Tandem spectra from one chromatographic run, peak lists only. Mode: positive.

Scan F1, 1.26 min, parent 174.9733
97.9930=61
98.9907=8
106.9990=100
107.9988=12
115.9330=7
115.9694=9
116.0039=95
117.0020=26
125.0107=12
137.0002=56
138.9545=14
146.0050=68
156.9626=17
174.9736=26

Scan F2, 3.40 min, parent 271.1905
106.0696=11
148.0892=13
152.0487=13
154.9832=12
184.0465=12
194.9877=12
195.0915=13
237.1179=11
239.0095=11
248.1163=11
251.0909=10
255.1758=11
259.1237=12
271.1888=100

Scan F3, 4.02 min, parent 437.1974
248.0944=7
275.0867=6
298.8925=7
300.2221=5
300.9260=5
311.2641=6
345.2350=5
355.1916=6
365.9918=6
366.2012=5
375.3490=5
396.1945=6
420.8225=7
437.1920=100

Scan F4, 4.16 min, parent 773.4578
273.1439=99
274.1477=18
285.1483=15
303.1218=9
355.2656=8
356.2003=8
371.1884=10
437.1934=100
438.1946=23
523.2930=15
543.1060=8
545.6228=9
549.1618=9
773.4543=55

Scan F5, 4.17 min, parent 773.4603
175.1466=9
267.1129=11
273.1441=70
274.1486=15
285.1308=10
291.1599=10
321.1309=11
409.0736=11
437.1922=100
438.1937=20
473.0593=12
507.2789=10
523.3024=20
773.4518=22

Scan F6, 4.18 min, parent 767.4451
273.1446=29
274.1434=10
294.1527=9
353.2241=8
418.2747=9
437.1917=100
438.1977=19
477.0024=9
517.2841=54
518.2892=26
621.7928=9
668.1716=12
763.4212=12
767.4438=28

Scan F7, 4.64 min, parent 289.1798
120.0819=7
128.0596=8
141.0656=7
193.1225=8
203.0151=8
204.0970=8
207.8646=7
213.1286=8
246.9448=9
248.9380=8
262.9209=11
273.1991=8
277.8462=8
289.1775=100

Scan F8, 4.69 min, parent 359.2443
106.0779=29
158.9632=22
175.1521=28
224.0632=31
272.9259=26
273.1429=38
279.1923=22
292.8914=24
299.8985=34
317.2036=23
318.0927=25
342.9023=22
343.1824=24
357.2029=100

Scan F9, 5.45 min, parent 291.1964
133.1087=89
161.1334=85
172.0809=77
184.1437=85
188.1544=95
199.0590=88
215.1122=88
250.9901=94
276.1573=78
277.9329=72
283.0629=74
289.0411=72
289.1223=80
289.1461=100

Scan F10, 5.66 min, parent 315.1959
92.0590=58
106.0798=59
115.0504=59
144.1891=61
183.1128=63
187.1020=59
194.9108=57
207.1280=60
209.1264=57
239.0064=70
245.1533=100
259.1718=55
281.1907=83
299.2023=61

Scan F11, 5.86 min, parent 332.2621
93.0162=9
93.0642=9
103.0514=10
105.0669=12
121.0457=9
122.0957=9
148.0769=9
218.1527=9
300.2318=100
301.2359=11
302.2530=12
309.9168=9
316.3867=9
332.2577=16

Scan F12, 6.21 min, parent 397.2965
119.0872=23
223.1162=21
254.1864=43
287.1422=22
293.8963=21
295.1840=32
312.8704=22
317.2047=30
318.2098=26
351.1953=26
357.1395=27
379.2850=100
394.3260=33
395.3228=46

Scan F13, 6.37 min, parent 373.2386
207.1777=26
235.2150=31
241.1276=23
304.9021=22
309.3128=21
319.2943=44
336.3266=40
354.3382=100
355.3253=34
356.3246=23
370.3123=22
371.1614=34
371.2179=26
371.2723=28

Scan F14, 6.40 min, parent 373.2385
212.9371=3
224.2026=4
269.9251=3
287.1593=3
293.1430=3
297.1263=3
315.1632=3
336.3309=7
354.3321=7
355.3275=4
356.3325=4
371.1605=10
371.2763=9
373.2345=100

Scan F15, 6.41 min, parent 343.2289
131.0796=5
141.0682=6
147.0857=6
155.0886=7
170.1049=5
184.1220=5
199.1460=5
215.1092=6
267.0129=6
292.0535=5
299.0713=9
325.2078=6
341.2037=32
341.2657=100

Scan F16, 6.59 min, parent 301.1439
91.0555=6
125.0952=6
141.1605=5
143.0872=5
213.1987=5
224.9427=7
257.1573=6
257.1892=5
257.2243=6
259.2937=6
259.9062=6
286.9236=7
299.1955=8
301.1401=100

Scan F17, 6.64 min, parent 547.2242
143.0537=6
167.0016=7
185.0495=6
205.1221=24
206.1224=7
214.0246=6
214.0887=7
283.0392=7
311.2604=6
325.0945=6
333.1899=6
451.0365=7
508.0364=7
547.2162=100

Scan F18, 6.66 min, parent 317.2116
113.1281=4
119.0961=4
133.0903=3
153.1255=4
163.0770=4
198.9580=4
216.9640=3
223.1671=3
231.1206=4
243.1381=3
248.9447=4
276.0912=4
315.2171=4
317.2080=100

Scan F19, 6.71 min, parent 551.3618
170.0013=4
186.0960=4
288.9158=4
316.8827=4
345.1682=3
365.2794=5
367.1691=3
398.1259=4
538.8608=3
548.2149=8
548.2897=4
548.3969=3
549.2177=4
551.3548=100

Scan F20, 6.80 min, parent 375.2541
155.9659=6
183.0811=8
249.1073=7
280.8870=6
289.1640=8
290.1418=7
310.2079=6
327.0030=7
335.1692=7
352.1698=7
357.2727=11
373.1898=7
373.3043=6
375.2502=100

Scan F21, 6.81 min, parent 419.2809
119.0808=6
171.0615=7
221.1971=6
301.1642=9
319.2272=6
337.2421=8
343.2233=5
347.2050=6
357.8398=6
368.8605=8
379.1570=7
400.0344=6
417.2574=8
419.2748=100

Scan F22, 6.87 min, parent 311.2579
135.1302=6
180.1070=6
200.1306=8
211.0741=6
230.8921=6
268.1594=6
269.1041=6
279.8977=8
289.1633=6
293.2674=5
302.6863=7
309.1283=5
309.2426=13
311.2549=100

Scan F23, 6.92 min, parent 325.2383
119.0787=61
121.0370=58
147.1147=67
198.2006=51
199.1544=47
201.1593=71
210.1899=95
265.0750=100
271.2380=54
286.3146=80
308.2271=54
309.2412=86
322.7270=67
323.1848=53

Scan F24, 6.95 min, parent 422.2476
122.0638=2
178.8933=2
220.9410=2
269.9183=2
326.9055=2
341.2118=2
343.2260=3
355.2861=2
381.1703=2
385.1831=2
398.2369=2
419.2757=4
420.2871=4
422.2430=100

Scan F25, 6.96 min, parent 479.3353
198.0940=10
241.0289=12
321.2323=22
322.2322=12
337.2235=10
341.1750=11
346.2164=15
353.2328=12
377.2598=17
391.2813=17
392.2798=14
447.3000=100
448.3105=38
449.2986=11

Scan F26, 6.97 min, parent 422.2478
144.9742=1
149.0184=1
235.0324=1
262.9182=1
286.3103=1
288.9202=2
343.2260=1
355.2819=2
361.8724=1
392.2430=1
405.2426=1
419.2722=2
420.2846=3
422.2434=100

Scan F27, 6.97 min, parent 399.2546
105.0697=5
118.9811=5
139.1107=5
144.0548=9
145.0442=9
147.1148=5
162.0656=4
164.0634=5
208.1061=5
224.2060=6
245.0723=5
346.2899=5
368.2327=24
399.2502=100

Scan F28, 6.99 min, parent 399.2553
122.1015=9
144.0552=23
145.0405=11
162.0672=23
263.1424=14
281.2179=10
283.9748=10
285.2306=10
330.2580=10
368.2343=46
369.2469=11
370.2285=19
397.3170=9
399.2521=100

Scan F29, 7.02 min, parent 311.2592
126.9741=2
149.0497=2
149.9939=1
228.0635=1
233.0711=1
251.1594=4
252.1620=3
257.1664=1
293.1768=2
293.2493=3
309.1315=4
309.2059=3
309.2398=2
311.2558=100

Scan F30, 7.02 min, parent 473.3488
191.1389=79
251.1663=79
267.9961=70
282.8817=70
293.0746=61
327.2186=67
349.1618=67
361.2284=79
385.1831=64
395.1092=60
403.2530=75
412.8738=61
450.2039=87
471.3805=100

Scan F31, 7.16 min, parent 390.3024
164.1024=12
221.1709=12
250.1756=35
261.2061=100
262.1811=44
262.2072=23
263.1808=19
278.2012=13
302.2058=24
311.2537=33
312.2696=14
330.2747=15
372.2845=49
373.2889=13

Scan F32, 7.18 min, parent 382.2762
100.0728=8
125.0148=10
282.9084=7
294.8728=7
305.9178=8
316.1883=9
321.0162=7
339.1926=7
343.0818=9
343.8748=7
348.0023=8
348.2831=7
360.2228=8
382.2712=100

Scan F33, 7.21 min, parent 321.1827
121.0678=5
150.0918=5
156.0631=7
195.0973=5
223.1316=6
240.9306=5
293.1707=5
311.1989=6
315.1672=6
319.1564=9
319.2260=6
321.1801=100

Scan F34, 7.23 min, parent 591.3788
110.9790=5
112.9714=5
258.2881=6
263.1258=6
305.1806=8
315.1635=100
315.6616=6
316.1678=30
322.1837=6
333.1749=16
351.2491=6
386.7002=6
456.2592=7
511.3166=6

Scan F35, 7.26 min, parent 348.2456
109.1166=22
131.0020=22
151.0929=28
210.1925=22
230.1299=40
276.1205=20
293.1786=44
307.1724=24
311.1873=24
311.2545=20
329.0068=20
337.1870=24
345.3862=24
348.2429=100

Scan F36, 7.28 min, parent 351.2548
111.1175=1
145.0963=1
151.0943=1
161.1283=2
195.1360=1
215.1035=1
237.2221=1
243.0701=1
263.0762=1
331.3048=2
333.3027=2
348.7385=3
349.1756=8
351.2508=100

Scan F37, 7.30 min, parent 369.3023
220.0946=33
224.0512=33
228.1963=25
301.1681=25
307.1556=22
311.1871=23
316.1643=23
327.1942=21
332.3009=25
333.2740=22
336.0046=22
348.2335=23
352.3244=24
367.2802=100

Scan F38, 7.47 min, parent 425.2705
214.0539=8
245.8830=9
288.9282=22
311.2545=29
312.2570=8
315.1669=9
331.2200=8
361.2781=8
381.2253=10
403.7654=10
403.9613=8
419.8107=9
423.3005=8
425.2650=100

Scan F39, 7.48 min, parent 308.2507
84.8812=6
135.0700=5
164.1142=6
170.1206=5
173.1179=5
191.1333=7
201.1255=10
210.1418=6
212.2031=5
253.1821=9
289.2699=9
293.3238=7
306.1612=5
308.2466=100

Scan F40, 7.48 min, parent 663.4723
253.1793=13
308.1608=9
311.2574=8
327.2196=22
345.2314=14
369.3005=9
373.2231=49
374.2280=23
376.3179=100
377.3217=32
378.3248=12
615.4783=10
661.4892=14
663.4625=40

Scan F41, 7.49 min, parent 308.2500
131.0022=8
139.0543=7
147.1244=6
164.1105=6
173.1151=6
191.1270=8
229.1471=6
253.1789=5
271.1919=6
276.0811=5
289.2035=6
291.1156=5
306.1585=5
308.2461=100

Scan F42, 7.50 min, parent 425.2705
106.0696=8
138.0797=7
207.1395=8
224.1046=7
238.1487=7
271.1855=7
296.8726=9
297.1642=9
311.2533=15
312.2589=7
322.8593=7
344.2244=7
422.2486=7
425.2656=100

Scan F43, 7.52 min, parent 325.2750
96.0896=8
222.9917=9
237.0872=10
258.1795=9
265.1723=10
285.0487=8
285.2773=11
287.1561=10
295.0853=10
301.1333=9
304.2424=8
308.2548=9
311.2957=8
325.2714=100

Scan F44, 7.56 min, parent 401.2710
121.9653=4
153.1356=5
179.0189=4
219.1333=5
234.0939=4
275.2014=4
302.2422=7
304.9484=6
328.0410=5
345.2134=5
353.8609=5
381.2919=4
399.3105=17
401.2666=100

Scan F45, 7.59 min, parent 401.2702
158.9557=3
195.1002=3
206.1271=3
229.2620=3
236.9926=3
260.9697=3
275.1961=3
291.2826=3
317.2095=3
321.2313=3
399.2033=3
399.2650=3
399.3076=26
401.2668=100

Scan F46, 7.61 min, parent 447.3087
127.0595=5
131.0843=5
164.1093=5
188.9908=5
290.1949=6
321.2387=16
345.2080=5
357.2927=5
377.2614=11
378.2635=14
391.2827=7
444.2489=5
445.2829=5
447.3038=100

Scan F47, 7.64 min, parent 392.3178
164.1029=5
178.1225=4
192.1379=6
220.1664=6
221.1739=23
222.1794=7
236.1602=11
249.2046=8
250.1785=13
264.1968=4
290.2072=11
374.3018=15
375.3051=5
392.3123=100

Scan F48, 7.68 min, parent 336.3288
121.0984=19
123.1150=30
137.1317=18
142.1257=12
170.1543=12
207.1910=15
207.2168=12
210.1882=15
223.2086=12
263.2360=15
301.2863=79
319.2983=100
320.3037=18
336.3266=93

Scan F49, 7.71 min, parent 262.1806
136.9851=9
161.1133=9
162.0874=8
162.1304=8
163.1483=8
163.9653=9
166.1026=10
169.0063=8
198.9579=13
223.9469=7
236.1414=8
253.1389=9
260.0250=8
262.1777=100

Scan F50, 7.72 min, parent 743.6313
210.1845=4
262.1800=6
319.3017=3
336.3257=4
347.1943=3
369.2926=3
372.2842=4
374.3032=100
375.3066=29
376.3127=10
377.3149=3
392.3161=9
430.9281=3
438.1914=3

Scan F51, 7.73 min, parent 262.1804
177.1571=7
180.9816=9
201.0440=4
208.1035=6
215.1768=7
216.9907=7
237.1306=5
240.9524=4
241.1440=7
247.1396=5
251.1355=5
255.8125=4
262.1769=100

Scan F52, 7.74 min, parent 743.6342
137.0971=4
142.1593=3
205.1453=3
262.1766=5
267.2640=3
336.3230=5
352.3263=6
369.2990=7
374.3050=100
375.3038=37
376.3165=8
377.3169=5
392.3136=16
393.3148=6

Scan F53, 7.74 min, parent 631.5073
226.9553=3
261.1466=3
262.1786=100
263.1210=4
263.1817=15
288.9198=2
374.3517=2
391.2980=2
392.3130=47
393.3126=10
394.3294=3
476.2733=2
541.3552=2
628.5069=3

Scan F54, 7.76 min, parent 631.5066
223.1136=8
246.1234=9
262.1771=100
263.1230=15
263.1800=23
288.9194=8
304.9236=8
374.2983=12
392.3125=91
393.3175=21
399.2708=8
509.3027=8
586.0238=8
629.3865=10

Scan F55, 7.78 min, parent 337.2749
107.0884=6
119.0808=8
137.1293=9
140.1076=7
158.9577=7
161.1332=6
189.1685=7
205.1961=7
222.1393=8
263.2342=7
301.2894=12
319.2973=25
320.3012=10
337.2704=100

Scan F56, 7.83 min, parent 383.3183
139.1342=45
163.1533=50
191.1558=61
240.0169=46
271.1956=49
273.1855=100
293.1160=65
309.1365=56
341.1750=97
341.2050=48
351.6699=57
381.2599=47
381.2970=65
381.3809=46

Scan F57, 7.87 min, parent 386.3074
103.9586=3
173.1373=2
217.1545=2
260.1339=2
311.1552=2
311.2505=2
321.1807=2
334.8670=3
350.3422=3
352.1326=2
359.1853=2
383.3145=10
384.3156=6
386.3037=100

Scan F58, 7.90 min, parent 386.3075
105.0024=2
130.9429=2
170.0325=2
178.1729=3
217.1694=2
298.1431=3
314.8386=3
325.2242=3
357.1855=2
383.3141=19
384.0838=2
384.3167=15
384.7856=2
386.3033=100

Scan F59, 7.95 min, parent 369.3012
114.0613=7
129.0478=5
206.0209=7
231.1488=6
239.0925=7
247.0983=5
260.0728=6
267.0162=7
271.1002=6
279.0986=7
287.1964=6
293.0646=7
341.2414=6
369.2963=100

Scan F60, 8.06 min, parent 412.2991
130.0519=5
166.9042=4
222.0894=4
262.0478=4
285.1398=4
313.1988=4
327.0359=5
339.2523=4
374.3553=4
376.3182=100
377.3217=41
378.3210=10
410.1456=6
412.2950=47

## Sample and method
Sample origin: Cyanobacteria
Instrument: maXis
Preparation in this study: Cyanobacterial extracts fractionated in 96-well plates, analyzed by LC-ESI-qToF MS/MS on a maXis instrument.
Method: LC-ESI-qToF MS/MS, maXis
Project: Cyanobacteria
Repository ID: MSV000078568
